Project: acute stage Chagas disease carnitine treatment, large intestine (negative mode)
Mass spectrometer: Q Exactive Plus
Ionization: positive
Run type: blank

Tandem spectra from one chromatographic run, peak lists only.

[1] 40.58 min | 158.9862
117.9595 100 / 76.9334 50 / 90.9770 31 / 97.9915 26 / 116.0020 20 / 58.9611 19 / 94.9438 14 / 135.9701 12 / 158.9859 11 / 134.0121 6 / 136.0083 6 / 56.9654 4 / 117.9972 4 / 139.0173 4 / 115.0469 4 / 118.9675 3 / 72.0812 2 / 64.9779 2 / 106.0414 1 / 157.0281 1 / 124.0518 1

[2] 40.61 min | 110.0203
87.0043 100 / 77.9992 55 / 69.0452 5 / 96.0095 4 / 72.9376 3 / 90.9481 3 / 110.0200 3 / 68.9938 2

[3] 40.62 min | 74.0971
74.0969 100 / 56.0501 42 / 57.0341 17 / 57.0454 5 / 57.0705 1 / 70.0657 1

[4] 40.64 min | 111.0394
88.0046 100 / 97.0098 18 / 78.9994 15 / 56.9655 3 / 79.0183 2 / 57.9354 2 / 60.0450 2 / 98.9615 2 / 83.0607 2

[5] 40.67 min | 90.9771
73.0846 100 / 65.0390 12 / 53.9767 5 / 50.9446 5

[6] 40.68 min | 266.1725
266.1711 100 / 56.9654 6 / 64.9780 5 / 134.0323 5 / 243.0890 5 / 135.8924 3 / 204.0657 3 / 136.0734 3 / 243.0526 3 / 136.0618 3 / 63.9930 3

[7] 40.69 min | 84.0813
84.0811 100 / 56.0501 24 / 57.0535 2 / 67.0548 2 / 55.0548 2 / 69.9740 1

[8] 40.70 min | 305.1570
305.1556 100 / 64.9780 12 / 113.0594 5 / 114.0629 3 / 168.9355 2 / 164.9196 2 / 56.9652 2 / 95.0861 1 / 55.0117 1 / 193.9810 1 / 216.2298 1 / 54.8934 1

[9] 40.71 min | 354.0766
354.0764 100 / 132.9871 84 / 244.0786 39 / 336.0657 22 / 104.9924 18 / 62.9823 13 / 216.0237 13 / 146.0184 11 / 104.0085 10 / 226.0678 8 / 64.9778 5 / 172.0339 2 / 144.0396 2 / 143.0315 2 / 206.0393 2 / 88.9976 2 / 126.1668 1 / 232.0869 1 / 81.0702 1 / 91.9653 1 / 288.9747 1 / 156.0763 1 / 72.0810 1 / 82.0876 1

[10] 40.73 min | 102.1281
56.9654 100 / 79.0183 46 / 70.0131 37 / 102.1279 24 / 61.0078 11 / 88.0235 9 / 60.0814 4 / 74.0968 4 / 58.0658 4 / 72.0812 2 / 60.0450 1 / 74.0605 1 / 84.0811 1 / 85.0289 1 / 57.0452 1 / 87.0680 1 / 84.0448 1

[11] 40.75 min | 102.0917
56.9654 100 / 79.0183 47 / 70.0131 44 / 61.0078 9 / 102.0915 9 / 88.0236 7 / 60.0813 5 / 84.0811 4 / 72.0810 2 / 74.0967 2 / 58.0656 2 / 60.0451 2 / 71.0548 2 / 74.0604 2 / 85.0286 1 / 57.0705 1

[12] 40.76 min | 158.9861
117.9595 100 / 76.9334 54 / 90.9770 31 / 97.9916 25 / 116.0020 18 / 58.9611 16 / 135.9699 14 / 94.9437 13 / 158.9859 11 / 136.0080 5 / 134.0120 5 / 56.9654 5 / 117.9970 4 / 115.0466 4 / 139.0178 4 / 118.9674 3 / 106.0417 3 / 72.0812 3 / 64.9779 3 / 114.0912 1 / 59.9308 1 / 100.0756 1 / 72.0447 1

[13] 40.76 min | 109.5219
87.0044 100 / 77.9992 57 / 69.0452 6 / 96.0096 4 / 72.9374 3 / 98.0138 3 / 90.9480 3 / 86.0067 2 / 77.0016 2 / 82.0656 2 / 89.0087 1 / 68.9939 1

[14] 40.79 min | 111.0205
88.0046 100 / 97.0097 24 / 78.9994 15 / 111.0200 5 / 56.9655 3 / 83.0608 2 / 79.0182 2 / 87.0043 2 / 60.0449 2 / 98.9616 2

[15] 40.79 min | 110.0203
87.0044 100 / 77.9992 54 / 69.0452 7 / 96.0097 4 / 72.9375 4 / 110.0203 3 / 90.9480 3 / 99.0138 2 / 68.9940 1

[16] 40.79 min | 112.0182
89.0023 100 / 98.0075 19 / 95.0242 14 / 79.9970 13 / 112.0180 6 / 88.0044 6 / 69.0452 5 / 70.0656 4 / 101.0111 2 / 95.0605 2 / 94.0401 2 / 84.0810 2 / 97.0099 1 / 59.9309 1 / 68.0080 1 / 70.9425 1

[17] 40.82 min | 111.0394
88.0046 100 / 97.0098 20 / 78.9994 16 / 56.9655 3 / 83.0607 2 / 57.9354 2 / 98.9615 2 / 77.9992 1 / 87.0044 1

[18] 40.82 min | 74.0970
74.0969 100 / 56.0501 43 / 57.0341 16 / 57.0454 4 / 57.0705 1 / 70.0656 1

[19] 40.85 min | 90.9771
73.0845 100 / 65.0391 8

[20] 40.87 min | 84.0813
84.0812 100 / 56.0502 22 / 67.0548 2 / 55.0549 2 / 57.0535 1 / 82.0655 1 / 57.0705 1

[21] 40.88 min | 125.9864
84.9601 100 / 102.9705 8 / 109.0763 5 / 84.0448 4 / 125.9865 4 / 68.0501 4 / 59.0612 4 / 85.0763 3 / 109.0397 3 / 80.0498 2 / 70.0655 2 / 84.0811 2 / 81.0451 2 / 84.0558 2 / 56.9653 2 / 108.0444 2 / 98.0603 2 / 56.0500 1 / 57.0453 1 / 82.0654 1 / 83.0608 1 / 81.0338 1

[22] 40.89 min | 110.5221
88.0046 100 / 87.0044 45 / 77.9992 26 / 97.0098 21 / 78.9993 14 / 69.0452 4 / 56.9655 4 / 72.9375 3 / 79.0183 3 / 60.0451 2 / 83.0609 2 / 99.0138 2 / 57.9355 2 / 93.0450 2 / 96.0096 2 / 98.9615 1 / 90.9479 1

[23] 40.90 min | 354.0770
354.0763 100 / 132.9871 83 / 244.0782 39 / 104.9925 25 / 336.0656 23 / 62.9823 16 / 216.0243 15 / 146.0186 10 / 104.0084 10 / 226.0680 7 / 172.0344 3 / 206.0400 3 / 144.0402 2 / 64.9778 2 / 143.0314 2 / 124.0371 2 / 72.0812 2 / 150.8294 1 / 244.0556 1

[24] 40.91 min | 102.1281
56.9655 100 / 79.0183 50 / 70.0131 41 / 102.1279 28 / 88.0236 8 / 61.0079 7 / 74.0970 6 / 60.0814 4 / 84.0811 4 / 72.0812 2 / 60.0451 2 / 74.0606 2 / 58.0659 2 / 85.0287 1 / 60.0643 1 / 87.0686 1

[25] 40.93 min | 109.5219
87.0044 100 / 77.9992 53 / 69.0452 7 / 86.0069 4 / 72.9376 4 / 96.0095 3 / 90.9481 3 / 77.0017 2 / 82.0655 2 / 98.0140 2 / 68.9939 2 / 68.0501 2

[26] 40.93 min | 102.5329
56.9654 100 / 79.0183 44 / 70.0131 35 / 59.0610 13 / 88.0236 11 / 61.0079 8 / 74.0969 4 / 60.0813 4 / 72.0813 4 / 58.0658 2 / 82.9471 2 / 74.0606 2 / 68.9287 2

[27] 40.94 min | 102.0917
56.9655 100 / 79.0183 52 / 70.0131 37 / 102.0916 11 / 88.0235 10 / 61.0077 7 / 60.0813 6 / 74.0969 4 / 72.0812 4 / 84.0812 4 / 58.0658 2 / 87.0683 2 / 85.0287 1 / 60.0450 1 / 74.0604 1 / 56.0503 1 / 57.0705 1

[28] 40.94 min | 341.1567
341.1561 100 / 237.1082 11 / 213.0728 11 / 299.1094 7 / 64.9779 6 / 195.0621 2 / 62.9822 2 / 294.8236 1 / 265.8867 1 / 52.9391 1

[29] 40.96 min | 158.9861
117.9596 100 / 76.9334 55 / 90.9769 29 / 97.9916 27 / 58.9610 18 / 116.0020 16 / 94.9439 14 / 135.9701 12 / 158.9860 11 / 136.0079 7 / 134.0124 6 / 117.9975 6 / 118.9673 4 / 56.9656 4 / 139.0178 4 / 72.0813 3 / 64.9778 3 / 115.0465 3 / 100.0760 3 / 106.0418 1 / 124.0521 1 / 157.0280 1 / 59.9308 1 / 70.0656 1 / 58.0657 1

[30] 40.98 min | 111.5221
88.0046 100 / 89.0023 55 / 97.0098 24 / 78.9993 15 / 98.0076 13 / 95.0243 9 / 79.9969 7 / 56.9654 5 / 69.0453 4 / 79.0183 4 / 70.0656 3 / 83.0608 3 / 60.0449 2 / 100.0137 2 / 57.9354 2 / 98.9617 2 / 94.0403 1

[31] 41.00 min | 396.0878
336.0657 100 / 396.0865 54 / 216.0241 35 / 104.9925 35 / 62.9824 18 / 132.9872 12 / 104.0084 10 / 172.0343 8 / 144.0395 6 / 286.0886 5 / 64.9781 2 / 256.0173 2 / 198.0135 2 / 318.0540 2 / 90.9766 2 / 268.0774 2 / 154.9685 2 / 198.0501 1 / 314.0836 1 / 137.1657 1

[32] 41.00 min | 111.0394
88.0046 100 / 97.0098 23 / 78.9994 15 / 56.9654 3 / 60.0450 2 / 83.0607 2 / 79.0183 2 / 87.0044 2 / 98.9616 2 / 57.9354 1 / 70.0657 1

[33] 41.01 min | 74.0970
74.0969 100 / 56.0502 43 / 57.0342 16 / 57.0453 5 / 57.0705 1 / 70.0655 1

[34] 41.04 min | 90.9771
73.0845 100 / 65.0392 11 / 56.9653 9

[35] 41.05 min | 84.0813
84.0811 100 / 56.0501 25 / 55.0549 2 / 67.0548 2 / 57.0535 1 / 82.0656 1 / 57.0704 1

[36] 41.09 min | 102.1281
56.9655 100 / 79.0184 43 / 70.0131 39 / 102.1281 22 / 88.0236 8 / 61.0080 7 / 69.9035 6 / 74.0968 5 / 72.0812 4 / 58.0657 2 / 84.0812 2 / 60.0814 2 / 85.0285 2 / 74.0606 2 / 60.0451 1 / 56.0501 1 / 57.0703 1

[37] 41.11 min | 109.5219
87.0044 100 / 77.9992 54 / 69.0453 6 / 72.9377 4 / 96.0094 4 / 90.9480 3 / 98.0137 2 / 86.0069 2 / 77.0016 2 / 74.9981 2 / 83.0609 2 / 93.0452 2 / 68.0501 1 / 68.9939 1 / 82.0655 1

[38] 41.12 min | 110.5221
88.0046 100 / 87.0044 46 / 77.9992 24 / 97.0098 20 / 78.9994 14 / 69.0453 5 / 72.9376 3 / 56.9654 3 / 99.0142 2 / 79.0182 2 / 90.9479 2 / 96.0092 2 / 83.0607 2 / 60.0449 2 / 57.9354 2 / 68.0501 1 / 93.0452 1 / 98.9615 1

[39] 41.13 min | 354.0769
354.0763 100 / 132.9871 97 / 244.0785 34 / 336.0662 27 / 104.9925 24 / 62.9824 16 / 216.0236 12 / 104.0085 11 / 226.0676 11 / 146.0186 10 / 64.9779 3 / 172.0345 3 / 72.0811 3 / 144.0397 2 / 206.0399 2 / 231.1440 2 / 218.1694 2 / 198.0488 1 / 313.0533 1 / 241.1814 1 / 241.1555 1 / 318.3551 1 / 188.0302 1 / 62.8898 1

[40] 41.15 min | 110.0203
87.0044 100 / 77.9992 55 / 69.0452 7 / 110.0202 5 / 72.9375 4 / 96.0095 4 / 90.9480 2 / 68.9937 2 / 99.0131 2
